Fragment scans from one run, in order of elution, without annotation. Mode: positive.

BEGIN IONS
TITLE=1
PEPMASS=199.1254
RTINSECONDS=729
148.976 42
153.048 44
169.042 83
169.078 172
170.093 32
181.115 999
182.116 124
183.113 48
END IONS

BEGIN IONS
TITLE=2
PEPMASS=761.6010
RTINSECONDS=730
158.966 133
184.073 999
185.079 140
200.953 61
216.923 252
218.922 57
226.951 484
352.896 84
365.219 72
367.246 180
368.251 49
690.623 55
759.627 72
761.596 224
END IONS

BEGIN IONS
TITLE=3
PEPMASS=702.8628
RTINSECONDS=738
158.964 234
226.951 999
227.955 39
294.935 43
362.926 106
430.903 53
END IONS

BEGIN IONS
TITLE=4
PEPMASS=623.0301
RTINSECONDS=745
291.941 71
331.953 145
351.955 99
393.970 231
413.978 167
415.971 103
455.987 188
457.984 92
475.992 220
477.987 321
540.006 999
541.016 112
558.020 335
623.031 872
END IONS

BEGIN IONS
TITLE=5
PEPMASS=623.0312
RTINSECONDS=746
289.942 87
331.954 140
351.958 98
393.971 228
413.976 160
415.970 230
455.986 249
457.979 78
475.994 217
477.987 382
540.007 999
541.012 83
558.015 355
623.034 857
END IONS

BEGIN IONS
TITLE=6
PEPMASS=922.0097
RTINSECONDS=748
173.137 20
220.925 34
254.873 24
301.138 218
510.159 23
559.002 20
565.967 28
595.940 22
678.000 38
789.987 26
922.012 999
END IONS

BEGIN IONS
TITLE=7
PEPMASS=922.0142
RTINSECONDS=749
128.048 28
266.909 36
301.069 27
301.139 162
329.959 21
474.789 23
565.972 37
614.716 21
725.965 26
789.985 29
922.013 999
END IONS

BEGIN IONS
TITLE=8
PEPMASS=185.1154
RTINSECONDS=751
97.966 624
113.962 660
116.969 443
118.943 232
118.967 337
125.960 212
131.972 999
132.969 170
133.963 144
136.954 433
141.960 162
148.965 871
150.956 350
154.966 173
END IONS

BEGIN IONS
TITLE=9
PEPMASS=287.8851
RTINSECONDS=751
172.861 169
180.883 46
202.869 51
208.882 47
212.909 58
213.903 52
215.902 162
224.895 161
226.895 999
227.895 96
246.854 41
254.885 77
258.920 47
270.223 42
END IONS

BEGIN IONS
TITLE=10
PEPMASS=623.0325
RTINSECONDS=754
289.945 104
331.953 135
351.961 106
393.972 226
413.977 153
415.970 160
455.985 218
457.983 63
475.994 242
477.990 402
540.006 999
541.011 135
558.017 315
623.031 837
END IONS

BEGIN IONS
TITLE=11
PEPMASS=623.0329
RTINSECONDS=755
289.941 89
291.938 63
331.951 109
351.961 106
393.969 225
413.975 133
415.971 139
455.988 208
475.995 220
477.988 380
540.005 999
541.011 127
558.020 324
623.032 920
END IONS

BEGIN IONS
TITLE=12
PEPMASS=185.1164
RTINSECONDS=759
97.967 417
98.962 124
113.963 763
116.973 369
118.940 175
118.967 275
130.966 273
131.974 999
136.950 335
141.959 138
148.963 411
150.958 176
154.967 128
159.973 197
END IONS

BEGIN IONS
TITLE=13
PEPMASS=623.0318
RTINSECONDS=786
289.941 78
331.951 124
351.961 83
393.971 232
413.977 160
415.972 154
455.989 214
457.983 64
475.995 235
477.990 446
540.006 999
541.008 138
558.018 368
623.033 923
END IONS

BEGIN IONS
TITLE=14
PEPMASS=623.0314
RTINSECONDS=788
289.942 61
331.952 110
351.959 86
393.969 228
413.975 174
415.972 163
455.985 207
457.986 72
475.992 240
477.988 404
540.007 999
541.010 118
558.018 352
623.031 905
END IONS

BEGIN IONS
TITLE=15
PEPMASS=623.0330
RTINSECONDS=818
289.944 89
331.952 141
351.961 99
393.970 236
413.976 146
415.971 152
455.990 221
457.986 76
475.994 236
477.989 390
540.006 999
541.007 111
558.018 349
623.032 978
END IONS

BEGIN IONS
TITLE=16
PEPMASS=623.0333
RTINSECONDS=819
289.942 66
331.953 139
351.957 92
393.970 230
413.978 154
415.972 157
455.986 200
457.982 68
475.994 254
477.990 422
540.006 999
541.008 127
558.018 345
623.032 965
END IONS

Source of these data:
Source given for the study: animalia
Mass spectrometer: maXis
Preparation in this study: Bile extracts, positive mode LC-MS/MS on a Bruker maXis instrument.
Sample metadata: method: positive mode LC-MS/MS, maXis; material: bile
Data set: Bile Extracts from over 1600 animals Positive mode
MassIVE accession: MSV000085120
